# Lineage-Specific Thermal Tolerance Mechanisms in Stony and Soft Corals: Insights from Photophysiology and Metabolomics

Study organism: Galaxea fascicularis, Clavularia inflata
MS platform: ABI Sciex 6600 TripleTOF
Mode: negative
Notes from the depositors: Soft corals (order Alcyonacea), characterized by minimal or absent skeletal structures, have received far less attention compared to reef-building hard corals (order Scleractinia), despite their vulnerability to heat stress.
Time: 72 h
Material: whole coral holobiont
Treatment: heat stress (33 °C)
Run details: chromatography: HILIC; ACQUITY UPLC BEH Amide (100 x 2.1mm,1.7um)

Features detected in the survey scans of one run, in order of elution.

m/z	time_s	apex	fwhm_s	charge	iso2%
177.041	387	4.1e6	20	1	6
193.035	387	1.7e6	19	-	-
144.067	387	7.8e5	21	-	-
222.062	387	7.0e5	7	-	-
125.025	387	4.6e5	6	-	-
149.995	388	6.2e6	116	-	-
165.041	388	6.8e5	18	-	-
129.019	388	5.6e5	25	-	-
116.929	388	7.4e6	6	-	-
161.046	388	3.9e6	7	1	-
126.971	388	3.3e6	33	1	-
175.025	388	5.8e5	29	-	-
650.980	388	4.8e5	23	-	-
239.077	389	8.4e6	6	1	3
359.120	389	4.9e5	3	-	-
278.981	390	1.4e6	7	1	-
195.051	390	8.4e5	24	-	-
91.030	390	7.0e6	4	-	-
273.038	391	3.2e6	3	-	-
341.109	391	1.5e6	4	-	-
401.130	391	8.3e5	3	-	-
99.020	392	9.0e6	4	-	-
79.030	392	4.4e6	9	-	-
96.057	392	1.0e6	157	-	-
118.005	392	1.2e6	114	-	-
170.047	392	5.0e5	115	-	-
132.030	392	4.6e5	15	-	-
272.883	393	1.6e6	18	-	-
117.929	393	1.4e6	21	-	-
196.904	393	9.7e5	17	-	-
106.005	393	6.1e5	119	-	-
195.906	394	3.2e6	17	-	-
192.911	394	1.0e6	17	-	-
82.030	394	2.7e6	5	-	-
156.895	394	4.9e5	7	-	-
91.030	395	7.0e6	10	-	-
160.893	395	6.3e5	7	-	-
238.870	396	3.4e6	7	-	-
237.871	396	3.1e6	7	-	-
234.872	396	2.8e6	7	-	-
